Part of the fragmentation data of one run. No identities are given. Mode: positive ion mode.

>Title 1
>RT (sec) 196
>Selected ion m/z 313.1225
         m/e     Relative
    103.0534          120
    105.0330          331
    106.0725          105
    113.0605           88
    149.0601          999
    150.0623          138
    151.0406          199
    191.0852          108
    193.1215          105
    197.0570           91
    209.1123          120
    211.0785           94
    251.1250          100
    261.1853          100
    274.0389          100
    279.1351          308
    297.1494          126
    311.1480          108
$$$$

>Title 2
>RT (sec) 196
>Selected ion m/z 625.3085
         m/e     Relative
    123.0434           94
    140.0458          125
    151.0403          107
    153.0539           99
    153.9527           74
    181.0491          999
    182.0519          173
    199.0598          133
    247.1314          153
    265.1426          372
    266.1466          173
    282.1691           71
    291.1641           76
    309.1690          181
    324.9933           76
    343.1005          441
    344.1124          102
    366.1432           76
$$$$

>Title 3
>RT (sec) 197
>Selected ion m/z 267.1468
         m/e     Relative
    107.8512          413
    109.0626          431
    116.0633          500
    117.0701          465
    131.0888          431
    151.1091          413
    172.0740          448
    184.1002          482
    191.1069          999
    209.0777          448
    211.0979          534
    219.0972          431
    231.1376          999
    233.1499          448
    242.1091          431
    245.0434          999
    249.1472          930
    265.1413          861
$$$$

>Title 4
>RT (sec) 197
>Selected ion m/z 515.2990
         m/e     Relative
    133.1016          473
    137.0977          160
    145.0523          104
    151.0358          146
    152.0491          122
    163.0593          122
    191.1428          999
    192.1445          132
    209.1521          355
    249.1516          205
    267.1178          164
    268.1229          153
    269.1297          122
    301.0965          118
    305.1355          153
    386.0732          104
    433.1649          101
    497.2448          118
$$$$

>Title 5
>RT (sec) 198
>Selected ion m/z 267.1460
         m/e     Relative
    123.0081          192
    124.0467          211
    143.1001          180
    145.1011          205
    155.1037          168
    163.0587          168
    167.1052          192
    169.0488          192
    171.1207          174
    174.0777          199
    187.0879          168
    191.1035          223
    199.0671          168
    229.0754          223
    235.0927          168
    245.0440          273
    249.1487          503
    265.1404          999
$$$$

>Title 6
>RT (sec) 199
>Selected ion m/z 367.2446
         m/e     Relative
     95.0465           40
    194.8719           42
    195.1004           95
    207.1025           63
    209.1110           55
    223.0918           71
    230.0187           45
    244.1123           42
    251.1251          457
    252.1265           53
    253.1407           53
    265.1355           66
    297.1487           60
    309.1659          256
    329.2473           43
    349.2045           93
    365.1362          999
    365.1930          156
$$$$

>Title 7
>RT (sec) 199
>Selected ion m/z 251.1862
         m/e     Relative
     95.0834          385
    119.0360          368
    123.0787          385
    125.0606          385
    135.0428          526
    136.1228          508
    141.0936          368
    146.0777          438
    147.1249          385
    157.0371          420
    167.0539          403
    190.1327          403
    215.1385          473
    216.0757          491
    218.0971          456
    233.1581          543
    249.1080          420
    249.1585          999
$$$$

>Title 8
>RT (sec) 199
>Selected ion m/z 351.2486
         m/e     Relative
    111.0547          363
    125.0970          363
    151.0921          337
    155.0858          350
    159.0844          325
    164.1116          311
    167.0436          337
    185.0836          350
    207.1073          350
    209.0825          350
    233.1900          311
    247.2066          325
    255.1252          454
    276.1694          337
    280.2021          363
    333.2011          597
    349.1583          636
    349.1991          999
$$$$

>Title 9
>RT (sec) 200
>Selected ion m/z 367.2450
         m/e     Relative
    139.0721           85
    161.0894           76
    185.1163          145
    187.0989           60
    189.1169           63
    216.0943           63
    217.0764           69
    227.1360           63
    243.1003           89
    251.1264          317
    252.1306           85
    291.1547          161
    307.1526           76
    309.1653          250
    347.1671          121
    349.1619           60
    365.1352          999
    365.1913          349
$$$$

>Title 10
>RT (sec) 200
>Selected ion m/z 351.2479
         m/e     Relative
    125.0965          349
    141.0865          405
    149.0971          235
    155.1071          245
    177.1104          273
    208.0986          245
    230.1305          254
    235.0959          358
    245.0948          264
    293.1327          405
    294.1405          254
    314.2021          245
    315.1572          273
    333.1330          452
    333.2054          575
    349.1569          650
    349.1980          999
    349.3267          245
$$$$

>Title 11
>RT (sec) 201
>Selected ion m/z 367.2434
         m/e     Relative
    159.1196           59
    163.0702           62
    167.0654           85
    185.1165          105
    223.0938           87
    244.1028           64
    251.1247          437
    252.1301           71
    277.1021           69
    293.1384           71
    309.1660          306
    311.1784           57
    323.1822           57
    330.0816           78
    331.2061           80
    351.1798           94
    365.1357          999
    365.1944          457
$$$$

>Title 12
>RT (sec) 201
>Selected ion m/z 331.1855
         m/e     Relative
    104.0536          134
    105.0333          490
    107.0866          100
    116.0719           74
    149.0588          999
    150.0615          103
    165.0677           92
    197.0613           90
    213.1117          174
    262.0602           74
    269.0855           74
    277.1825          303
    278.1777          148
    285.1177           82
    287.1268          103
    288.1269           95
    311.1816          100
    313.1451          163
$$$$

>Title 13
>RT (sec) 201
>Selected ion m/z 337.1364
         m/e     Relative
    123.0457          127
    123.1185          127
    143.0702          127
    151.1092          175
    158.9365          117
    163.0182          132
    176.1501          112
    185.1161          112
    187.8749          122
    229.1603          136
    271.1142          136
    275.0868          127
    276.0803          132
    280.0757          112
    281.1812          112
    298.9443          127
    312.0804          117
    335.1819          999
$$$$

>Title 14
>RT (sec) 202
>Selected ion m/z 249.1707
         m/e     Relative
    105.0359          735
    113.0575          646
    121.0292          735
    131.0864          646
    137.1047          794
    147.0755          764
    167.0616          676
    168.9791          764
    179.1085          794
    195.1191          705
    199.0859          705
    200.0770          676
    203.0045          881
    213.0931          676
    223.0997          735
    229.1602          735
    247.1288          999
    247.1784          676
$$$$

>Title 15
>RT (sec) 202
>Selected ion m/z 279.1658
         m/e     Relative
    107.0459          206
    115.0543          212
    128.0613          242
    129.0668          218
    131.0467          212
    141.0690          182
    143.0456          182
    170.0690          169
    175.0024          169
    189.0704          272
    211.0745          587
    212.0771          254
    213.0892          218
    225.0908          999
    232.1666          769
    233.1756          182
    237.0937          745
    277.1430          309
$$$$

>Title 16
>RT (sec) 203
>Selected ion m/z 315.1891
         m/e     Relative
    105.0338          321
    131.0431           45
    133.0661           51
    149.0601          999
    150.0607           52
    151.0673           59
    161.0951           60
    171.1071           44
    179.1050           52
    211.0749          170
    225.0938           70
    237.0914           52
    275.1450           50
    279.1362          468
    280.1422          222
    295.1559           52
    297.1447           69
    313.1297           54
$$$$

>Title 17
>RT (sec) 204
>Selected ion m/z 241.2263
         m/e     Relative
    105.0353          171
    109.0253          158
    121.0314          158
    127.0723          158
    155.1244          158
    163.0739          268
    166.1044          183
    173.0492          165
    193.0803          201
    207.1353          171
    209.1155          158
    219.0524          189
    223.1326          274
    225.1482          177
    228.1100          158
    235.1647          183
    239.0874          999
    239.1275          457
$$$$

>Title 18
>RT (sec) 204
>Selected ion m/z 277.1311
         m/e     Relative
     93.0681          666
    114.9564          726
    117.0916          696
    128.0604          817
    143.0677          726
    151.0725          726
    153.0610          938
    179.0872          696
    181.1232          726
    185.0619          756
    187.1497          756
    193.0946          696
    207.1474          756
    209.0576          999
    214.0026          696
    214.0695          726
    232.0831          696
    257.1458          817
$$$$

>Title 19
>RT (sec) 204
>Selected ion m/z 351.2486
         m/e     Relative
    123.0431          389
    155.0328          389
    159.0819          423
    181.0589          389
    191.0550          423
    209.1123          406
    225.0969          423
    235.0895          474
    246.0840          457
    254.8711          491
    255.0888          423
    268.0649          491
    288.1220          474
    289.1402          457
    307.1411          999
    331.1770          508
    349.1552          660
    349.1966          627
$$$$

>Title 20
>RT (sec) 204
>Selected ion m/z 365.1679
         m/e     Relative
    123.0792          574
    131.0477          510
    140.9967          552
    143.1106          531
    165.0937          489
    177.1183          552
    181.0644          531
    185.1214          829
    245.0903          489
    278.1190          659
    288.1321          510
    291.1970          595
    305.1504          659
    309.2051          701
    349.1646          595
    349.2039          637
    363.1749          850
    363.2170          999
$$$$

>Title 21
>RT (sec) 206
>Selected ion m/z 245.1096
         m/e     Relative
    105.0328          204
    113.0571          303
    115.0417          232
    119.0854          253
    145.0182          267
    151.1155          232
    163.0292          225
    173.0824          204
    173.1328          317
    181.0619          831
    201.1123          225
    202.1161          373
    209.1537          999
    210.1616          359
    211.1347          239
    225.0731          317
    225.1469          303
    226.1052          281
$$$$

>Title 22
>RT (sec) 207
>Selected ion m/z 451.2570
         m/e     Relative
    111.0425          127
    155.0702          163
    173.0795          159
    179.0047           58
    217.1057          479
    221.1054           58
    223.0942           82
    233.0703           71
    249.1467          999
    250.1479          116
    253.1440           80
    273.1313          103
    285.1294           58
    389.1786           71
    433.2069          247
    434.2119           88
    449.2124           90
    449.2513          110
$$$$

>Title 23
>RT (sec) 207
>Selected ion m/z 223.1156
         m/e     Relative
     91.0554          666
     93.0702          666
     97.9666          768
    101.0568          615
    105.0694          999
    109.0264          973
    117.0723          846
    133.0989          615
    147.0453          641
    149.0630          717
    153.1249          666
    161.1007          768
    171.0788          615
    178.9994          615
    179.1050          897
    189.0955          641
    191.0742          692
    203.1206          692
$$$$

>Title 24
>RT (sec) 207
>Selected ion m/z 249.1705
         m/e     Relative
     77.9405          766
    105.0593          733
    115.9669          733
    122.0727          865
    138.0656          865
    139.0385          799
    147.0453          899
    147.1173          899
    161.0944          899
    165.0860          799
    188.0683          899
    197.1100          899
    205.1319          799
    215.0597          799
    216.1049          899
    219.0848          766
    229.0277          799
    244.2424          999
$$$$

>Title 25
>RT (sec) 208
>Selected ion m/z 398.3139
         m/e     Relative
    103.0743          999
    109.0668          203
    121.0971          181
    129.0926          275
    130.0958          282
    147.1009          774
    155.1066          181
    173.1183          507
    177.1118          232
    185.1124          181
    202.1357          181
    209.1152          181
    223.0939          318
    225.1063          586
    295.1335          181
    361.2366          181
    381.2489          615
    383.2190          181
$$$$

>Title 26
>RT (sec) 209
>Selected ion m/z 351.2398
         m/e     Relative
    118.0683          174
    135.0798          188
    139.0378          253
    154.1216          550
    170.0577          543
    171.0630          564
    181.0857          210
    181.1326          999
    195.0747          174
    221.0810          282
    225.1155          253
    249.1831          181
    253.1096          528
    282.1291          203
    298.1643          217
    307.1771          181
    349.1563          232
    349.1956          543
$$$$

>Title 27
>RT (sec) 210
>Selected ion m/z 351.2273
         m/e     Relative
    120.0796          325
    139.0418          504
    154.1221          248
    165.0502          231
    170.0569          384
    171.0623          256
    181.1342          504
    183.0953          231
    189.1305          265
    205.1290          282
    209.1093          282
    253.1057          325
    263.1297          282
    267.0728          256
    267.1304          248
    297.1603          256
    349.1657          282
    349.1949          999
$$$$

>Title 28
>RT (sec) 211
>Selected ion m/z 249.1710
         m/e     Relative
    105.0388          575
    133.0423          600
    135.1190          575
    143.0796          550
    172.0740          724
    176.1590          575
    187.1532          550
    191.1456          550
    201.0910          600
    203.1092          625
    206.0841          550
    211.0623          575
    212.0871          550
    221.1083          575
    230.0820          600
    233.0745          575
    236.1047          575
    247.1337          999
$$$$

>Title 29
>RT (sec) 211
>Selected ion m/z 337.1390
         m/e     Relative
     95.0876          151
    107.0824          130
    109.1000          114
    111.0819          135
    126.0433          125
    170.1053          120
    171.1181          114
    179.0712          114
    180.0917          140
    229.0809          167
    233.1152          120
    238.1254          151
    250.1004          120
    299.0515          120
    303.2014          125
    308.1306          130
    321.1691          156
    335.1823          999
$$$$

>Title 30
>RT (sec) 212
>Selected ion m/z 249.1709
         m/e     Relative
    107.0887          595
    115.0417          690
    147.0477          999
    153.1299          500
    159.0619          571
    171.0376          619
    186.1211          619
    191.1081          809
    201.0742          595
    203.1405          714
    207.1102          595
    208.1101          643
    209.1095          643
    219.0966          548
    223.1324          523
    228.1230          571
    231.1420          595
    234.1657          738
$$$$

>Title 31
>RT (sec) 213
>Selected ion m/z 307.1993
         m/e     Relative
    105.0680          113
    107.0499          611
    129.0688          164
    131.0474          999
    133.0631          137
    133.1043          101
    144.0548          107
    148.0839          122
    158.0719           98
    159.0787          176
    173.0969          411
    187.1113          316
    188.1145          146
    189.1248          101
    213.1269          134
    214.1291          164
    290.8826           98
    291.1939          173
$$$$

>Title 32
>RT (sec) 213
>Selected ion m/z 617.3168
         m/e     Relative
    107.0499          419
    133.0630          365
    134.0258          290
    151.1581          290
    189.1251          290
    233.1323          322
    235.1037          311
    283.1640          290
    284.1811          311
    304.1647          301
    307.1334          322
    307.1647          333
    417.2291          355
    484.7810          301
    614.2562          612
    614.7479          999
    615.2610          666
    615.3363          322
$$$$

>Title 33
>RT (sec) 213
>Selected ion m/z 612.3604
         m/e     Relative
    107.0486          399
    115.0385          221
    133.0491          114
    149.0557          102
    150.0775          224
    151.0396           97
    259.0799           99
    267.1614          102
    283.1686          999
    284.1728          203
    295.1028          208
    301.1767          170
    307.1682          450
    343.1879          127
    353.1648           99
    361.1792          137
    379.1896          122
    610.3734          104
$$$$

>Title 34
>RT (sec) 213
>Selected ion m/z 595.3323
         m/e     Relative
     97.0286           92
    107.0488          450
    131.0496          230
    133.0504          190
    149.0582          135
    173.0978           94
    283.1690          333
    284.1709          139
    295.1019          135
    307.1696          999
    308.1743          196
    319.1655          111
    349.1777          391
    361.1796          105
    373.1837          100
    374.1839           98
    409.1946           94
    593.3294          109
$$$$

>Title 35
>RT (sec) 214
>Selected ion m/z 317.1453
         m/e     Relative
    105.0337          327
    116.9884           84
    123.1162           78
    141.0920          145
    149.0592          999
    150.0624          236
    157.0994           74
    161.1096           84
    185.0160           95
    205.1641           74
    215.1006           74
    235.0093           91
    257.0693           84
    281.1448          105
    297.2099          115
    299.1461          118
    299.1866          128
    301.1899          118
$$$$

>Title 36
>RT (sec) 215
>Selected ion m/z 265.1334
         m/e     Relative
    102.0449           98
    115.0528          287
    116.0606          112
    128.0641          120
    145.0638          112
    155.0596          178
    156.0569           98
    173.0597          819
    174.0594          165
    190.0623          430
    191.0667          162
    203.0713          191
    203.1434          106
    205.0866          999
    217.0843          491
    218.0917          109
    247.0910           98
    265.1372          130
$$$$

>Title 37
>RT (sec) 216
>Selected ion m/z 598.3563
         m/e     Relative
    121.1058          177
    124.9987          223
    183.1276          197
    184.0735          999
    185.0723          276
    203.0243          171
    365.1318          276
    370.2331          210
    375.1672          361
    416.1413          177
    420.2480          191
    479.2935          197
    484.7371          184
    565.2435          184
    590.6756          191
    595.3431          236
    596.3065          184
    596.3552          381
$$$$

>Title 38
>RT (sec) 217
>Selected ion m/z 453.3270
         m/e     Relative
    110.0407          117
    119.0837          278
    121.1036          136
    141.1100          122
    143.1129          117
    149.0921          117
    179.1431          117
    205.1034          117
    209.1165          527
    211.1153          117
    227.1269          999
    250.1163          127
    253.1029          146
    271.2188          122
    343.1848          200
    349.1890          117
    379.2202          117
    451.2625          575
$$$$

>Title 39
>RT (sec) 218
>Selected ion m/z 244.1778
         m/e     Relative
     95.0832           55
    121.1037           55
    135.1173           60
    137.0962           79
    151.1098           96
    155.0353           57
    163.1122          153
    181.1254          155
    189.1224           57
    191.1457           74
    207.1320           60
    209.1166          565
    210.1186           94
    222.0704           60
    225.1477           89
    227.1264          999
    228.1302          130
    242.1738           64
$$$$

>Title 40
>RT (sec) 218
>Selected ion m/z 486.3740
         m/e     Relative
    103.0763          584
    129.0929          205
    133.0851          174
    147.1004          999
    173.1162          253
    177.1098          253
    191.1272          235
    217.1440          211
    249.1063          253
    250.1383          163
    261.1063          247
    261.1703          193
    307.1718          174
    469.2961          403
    470.3039          217
    471.2877          180
    483.2558          253
    484.2327          180
$$$$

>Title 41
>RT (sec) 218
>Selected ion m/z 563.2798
         m/e     Relative
    109.1013           71
    110.1222           66
    123.1185           79
    199.1223           68
    227.1197           74
    249.1102          175
    265.1399           94
    317.1802           68
    337.1033          999
    337.1971           96
    338.1078          140
    339.1092           68
    358.1595           68
    365.1342           81
    435.1829           79
    498.4785           74
    507.3876           68
    561.2510           94
$$$$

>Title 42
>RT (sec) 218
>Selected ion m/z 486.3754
         m/e     Relative
    103.0742          333
    117.0894          311
    133.0867          766
    147.1020          999
    173.1180          477
    177.1151          655
    217.1468          377
    221.1339          433
    249.1098          422
    261.1042          610
    262.1738          333
    293.1956          333
    349.2172          388
    463.6869          366
    467.3049          355
    469.2994          766
    470.3008          411
    483.2657          444
$$$$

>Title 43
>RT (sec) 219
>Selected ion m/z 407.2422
         m/e     Relative
    118.0748          182
    147.0719          151
    160.0439          176
    185.0809          163
    223.0868          157
    227.1286          295
    234.1171          163
    242.0753          226
    246.1511          157
    251.1267          396
    252.1305          163
    279.0550          170
    291.1608          283
    348.1719          157
    357.2232          163
    373.1598          157
    405.1890          333
    405.2443          999
$$$$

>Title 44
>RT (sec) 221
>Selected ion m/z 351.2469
         m/e     Relative
    123.0417          300
    128.0695          192
    141.1266          238
    165.0915          254
    171.0766          200
    195.0942          200
    197.1244          200
    207.0358          284
    228.1080          200
    239.0746          207
    265.1399          200
    271.1240          238
    291.1506          207
    313.1808          284
    335.1842          438
    335.2278          215
    349.1643          545
    349.1995          999
$$$$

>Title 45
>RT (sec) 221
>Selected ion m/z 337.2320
         m/e     Relative
    116.0698          305
    116.9970          292
    149.0558          305
    156.0818          305
    187.8830          305
    191.0743          361
    222.1533          305
    223.0967          444
    235.1160          347
    243.1128          319
    247.1629          444
    251.0952          333
    255.0649          347
    259.2001          319
    303.1594          319
    304.1059          347
    335.1852          999
    335.2250          416
$$$$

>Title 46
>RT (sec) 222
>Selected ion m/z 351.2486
         m/e     Relative
    143.0487          230
    151.1043          190
    153.0880          309
    155.1060          182
    160.1268          190
    179.1059          198
    192.0787          278
    214.8790          222
    223.1344          190
    258.0867          190
    263.0976          444
    264.1339          206
    268.1268          198
    276.1661          214
    295.2189          238
    307.1907          206
    349.1583          317
    349.1974          999
$$$$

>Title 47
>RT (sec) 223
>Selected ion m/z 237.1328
         m/e     Relative
    104.9981          644
    110.0971          838
    124.1199          644
    131.0842          709
    135.0405          773
    137.0442          741
    151.0700          773
    151.1091          773
    160.0790          677
    163.0737          709
    175.1112          935
    181.0804          677
    192.1090          741
    193.1438          741
    195.1026          999
    200.1167          709
    202.0961          677
    219.0965          838
$$$$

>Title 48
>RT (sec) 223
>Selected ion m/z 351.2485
         m/e     Relative
     95.0504          125
    106.0807          125
    153.0880          135
    155.1095          160
    167.1464          145
    179.1085          125
    181.0509          125
    191.1473          130
    195.1037          170
    239.1483          135
    248.1171          135
    285.0824          140
    301.1242          165
    305.1740          130
    319.0916          130
    334.2070          190
    349.1596          674
    349.1974          999
$$$$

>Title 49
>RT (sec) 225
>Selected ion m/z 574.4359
         m/e     Relative
    103.0736          406
    147.1008          593
    167.0770          385
    173.1174          447
    176.0852          281
    181.1232          302
    188.9884          270
    213.0478          281
    252.1359          270
    258.1544          270
    337.1069          312
    338.1173          468
    341.2207          270
    365.1357          999
    366.1411          322
    419.1687          364
    540.2949          281
    557.3643          593
$$$$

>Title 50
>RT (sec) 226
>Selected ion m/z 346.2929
         m/e     Relative
    105.0319          136
    105.0719           84
    107.0877           96
    123.0803          132
    135.0785           96
    159.1186           86
    169.1197          109
    171.1167           90
    193.1582          130
    211.1694          555
    212.1707           94
    275.2012          469
    276.2017           88
    293.2113          448
    294.2103          101
    311.2229          999
    312.2231          264
    327.1805           88
$$$$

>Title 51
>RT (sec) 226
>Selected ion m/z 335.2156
         m/e     Relative
    107.0845          440
    136.0776          390
    149.0586          694
    150.0683          508
    151.0749          457
    157.1019          406
    168.0705          406
    175.1129          390
    180.0784          474
    215.0626          423
    249.1643          390
    272.0118          406
    290.1796          491
    301.1414          440
    302.2570          542
    305.1781          440
    317.1730          423
    333.1673          999
$$$$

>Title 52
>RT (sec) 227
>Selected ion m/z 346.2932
         m/e     Relative
    105.0339          129
    123.0791          190
    153.0919          129
    155.1029          134
    163.0741          251
    164.0780          237
    169.1222          178
    185.1157          146
    193.1579          219
    203.1490          131
    211.1686          648
    275.2024          231
    291.1599          216
    293.2108          839
    294.2139          263
    310.2404          146
    311.2218          999
    312.2258          251
$$$$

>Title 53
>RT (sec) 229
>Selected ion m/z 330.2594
         m/e     Relative
    105.0349          183
    135.1168          107
    145.0486           62
    149.0595          999
    155.1071           62
    157.0820           64
    163.1121           89
    181.0831           59
    209.0635           62
    209.1161          256
    209.1423           78
    211.1154           64
    247.0879           71
    261.1180           62
    277.1786          133
    295.1906          443
    296.1946          215
    311.1879           69
$$$$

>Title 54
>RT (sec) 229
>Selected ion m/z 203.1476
         m/e     Relative
     93.0701           92
     95.0861          124
     97.1007           78
    107.0496           75
    111.0795          612
    121.0661           95
    129.0878          176
    139.0751          999
    140.0831          144
    157.0861          341
    157.1220          251
    163.0410           87
    170.0846           81
    175.0604           81
    185.1150          482
    186.1202          118
    187.1180           78
    201.1004           78
$$$$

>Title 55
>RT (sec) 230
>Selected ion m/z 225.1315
         m/e     Relative
     99.0437          403
    105.0352          999
    107.0850          477
    111.0828          388
    114.0840          582
    127.1153          597
    141.9593          418
    149.0574          999
    157.1218          433
    163.1070          403
    178.1253          433
    207.1055          671
    207.1408          612
    209.1165          597
    209.1507          686
    218.0996          403
    223.0912          597
    223.1282          567
$$$$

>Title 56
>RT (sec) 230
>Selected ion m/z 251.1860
         m/e     Relative
     96.0144          509
    105.0343          999
    135.0796          470
    146.0728          431
    159.0844          470
    163.0055          431
    171.9020          666
    195.0941          451
    197.0040          529
    203.0725          431
    209.0663          451
    215.1531          431
    231.0966          509
    233.0079          451
    233.0412          431
    233.1047          451
    236.1139          490
    249.1458          706
$$$$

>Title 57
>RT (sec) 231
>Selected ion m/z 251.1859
         m/e     Relative
    105.0346          193
    133.1043          168
    137.1001          185
    147.0839          168
    149.0946          193
    181.0751          193
    205.1234          185
    206.0842          193
    206.1213          210
    207.1331          176
    209.1152          218
    222.1030          235
    223.0463          185
    231.1148          218
    233.1516          244
    235.1658          218
    249.1142          202
    249.1466          999
$$$$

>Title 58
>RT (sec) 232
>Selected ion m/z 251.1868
         m/e     Relative
     99.0422          568
    107.0887          568
    109.0648          545
    133.0975          545
    135.1168          590
    153.0242          500
    157.1468          500
    160.9860          681
    197.1352          545
    200.9728          590
    206.1499          613
    209.0681          613
    209.1210          500
    215.1415          545
    219.0894          635
    222.1030          568
    233.1531          545
    249.1450          999
$$$$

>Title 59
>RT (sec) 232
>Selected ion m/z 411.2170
         m/e     Relative
    171.1053          123
    187.1071          127
    197.0766          111
    211.1414          111
    217.0831          999
    218.0877          246
    225.1447          119
    233.0826          111
    243.1314          123
    251.1604          202
    258.1640          119
    259.2034          107
    278.1855          107
    280.2520          115
    291.2015          135
    375.2502          135
    395.1393          111
    409.2549          234
$$$$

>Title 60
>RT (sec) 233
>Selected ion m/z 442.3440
         m/e     Relative
    103.0740          999
    107.0907          455
    129.0682          470
    137.0256          382
    147.1020          617
    173.1187          485
    191.1218          617
    227.1360          573
    233.0771          544
    238.1808          396
    240.1888          411
    251.1590          514
    261.1093          661
    321.1194          396
    338.6766          426
    389.2341          514
    396.1714          396
    425.2698          529
$$$$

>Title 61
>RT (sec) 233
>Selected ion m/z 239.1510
         m/e     Relative
    105.0333          618
    106.0379           39
    123.0457           17
    125.0965           15
    127.0051           13
    133.0974           13
    139.0744           13
    139.8211           15
    144.1066           13
    163.0753          999
    164.0778          131
    165.0852           27
    191.0019           13
    197.0291           14
    197.0598           13
    223.1383           13
    224.1582           13
    237.1447           14
$$$$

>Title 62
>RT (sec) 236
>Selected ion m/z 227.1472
         m/e     Relative
    108.0868          293
    123.0809          260
    125.0976          304
    141.0982          250
    143.0582          260
    143.1034          250
    149.0595          999
    150.0618          478
    153.0907          271
    156.1140          304
    161.0981          260
    165.0528          250
    167.1438          250
    181.0884          250
    209.0950          337
    209.1526          423
    225.1097          478
    225.1468          456
$$$$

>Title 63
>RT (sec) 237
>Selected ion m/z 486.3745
         m/e     Relative
    103.0763          999
    133.0850          421
    147.1003          801
    176.1616          231
    191.1238          652
    192.0759          215
    293.2181          231
    310.1268          223
    316.1645          223
    319.1271          215
    414.1278          223
    451.2293          256
    453.2900          239
    468.3007          215
    469.2209          380
    471.2441          305
    477.2020          264
    484.3013          256
$$$$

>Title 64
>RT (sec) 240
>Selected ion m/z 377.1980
         m/e     Relative
     99.0463           77
    105.0347          154
    125.0949           96
    153.0904           72
    160.9839           96
    171.0970          132
    178.9987           72
    191.0604           74
    197.0144          146
    226.1361           74
    245.1356           80
    258.0392           80
    258.1008          999
    259.1048          132
    261.1316           77
    294.2220           74
    295.0841           99
    375.1796          118
$$$$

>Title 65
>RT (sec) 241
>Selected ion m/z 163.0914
         m/e     Relative
     79.8975           15
    103.0533           18
    105.0334          999
    105.0763           19
    106.0367          115
    106.0868           16
    106.8685           15
    107.0704           40
    119.0837           20
    134.9711           19
    135.0450           16
    136.0451           20
    137.0488           19
    147.1248           16
    156.0792           23
    161.1297           15
$$$$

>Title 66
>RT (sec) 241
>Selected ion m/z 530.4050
         m/e     Relative
    105.0653          397
    147.1044          634
    154.0662          508
    155.0995          428
    163.0764          397
    163.1171          397
    210.1543          412
    236.0741          444
    244.0653          397
    261.1058          634
    267.0842          397
    267.1573          999
    271.1532          492
    283.1819          412
    293.1781          523
    322.6817          476
    358.0878          444
    479.3401          634
$$$$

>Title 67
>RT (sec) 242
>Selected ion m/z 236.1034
         m/e     Relative
    100.9901           23
    105.0332          219
    111.0434           40
    117.0913           89
    123.0122           23
    141.0234          101
    145.0158           75
    155.0693           76
    160.9928           31
    163.0295           30
    163.0757          999
    177.0838           31
    181.0571           28
    185.0123           27
    214.0842           34
    215.0888           24
    219.1468           25
    223.0699           21
$$$$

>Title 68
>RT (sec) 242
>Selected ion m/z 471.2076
         m/e     Relative
    155.0748          240
    174.0043          260
    188.0192          240
    191.1236          280
    197.0430          240
    217.0880          260
    221.1379          260
    236.0774          280
    244.0933          270
    251.1815          230
    261.1081          999
    262.1144          250
    267.1630          240
    356.1602          260
    379.2047          240
    392.1329          270
    433.2022          420
    469.2422          389
$$$$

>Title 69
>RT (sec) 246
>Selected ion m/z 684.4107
         m/e     Relative
    111.0437          312
    155.0703          805
    173.0808          594
    217.1064          488
    261.1335          161
    323.1693          262
    353.1338          129
    353.2288          330
    389.1806          145
    433.2071          999
    434.2098          270
    451.2163          165
    477.2338          151
    539.2697          213
    561.2547          183
    649.3051          804
    650.3107          344
    667.3174          380
$$$$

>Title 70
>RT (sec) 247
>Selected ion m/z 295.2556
         m/e     Relative
    107.0851          275
    109.1000          181
    119.0859          168
    121.1015          137
    123.0795          154
    125.0959          171
    133.1012          205
    147.1200          148
    149.1328          228
    161.1320          148
    163.1081          198
    175.1471          137
    189.1112          215
    207.1440          164
    221.1555          141
    259.2045          225
    277.2151          999
    278.2212          211
$$$$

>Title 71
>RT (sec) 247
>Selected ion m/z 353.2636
         m/e     Relative
    100.9887          108
    119.0859           80
    145.0226          131
    157.0470           86
    167.0017           83
    173.0804          121
    181.0641           96
    236.0833          220
    250.1098           86
    251.0818          163
    261.0953           89
    289.1100          999
    300.1045          179
    315.2005           86
    322.1180          255
    323.1141           93
    333.2066          156
    351.2119          434
$$$$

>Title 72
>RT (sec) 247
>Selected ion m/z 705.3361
         m/e     Relative
    125.0608          181
    145.0174          664
    163.0252          637
    177.0945          247
    207.0557          214
    211.0718          252
    251.0802          999
    252.0867          307
    255.0550          703
    273.0656          966
    274.0685          181
    300.8310          159
    314.6884          159
    356.7384          165
    357.1291          231
    358.2012          165
    361.1161          258
    365.1372          258
$$$$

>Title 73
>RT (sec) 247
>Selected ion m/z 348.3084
         m/e     Relative
    105.0674          173
    125.0971          345
    135.1155          160
    151.1118          288
    155.1072          999
    159.1224          156
    165.1281          164
    171.1024          403
    173.1167          579
    177.1236          169
    179.1484          206
    189.1116          275
    195.1379          654
    213.1495          263
    267.1541          169
    277.2161          896
    293.2098          337
    295.2254          633
$$$$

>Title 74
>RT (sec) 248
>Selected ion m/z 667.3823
         m/e     Relative
    111.0437          182
    155.0702          773
    173.0800          324
    217.1061          548
    261.1322          205
    262.1380           76
    323.1701          243
    345.1526          100
    389.1818          143
    433.2070          999
    434.2136          343
    477.2328           97
    539.2619          117
    561.2559           97
    605.2776          112
    649.3059          578
    650.3112          137
    667.3857           72
$$$$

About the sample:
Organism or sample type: Homo sapiens
MS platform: maXis
Material: skin swab
Title: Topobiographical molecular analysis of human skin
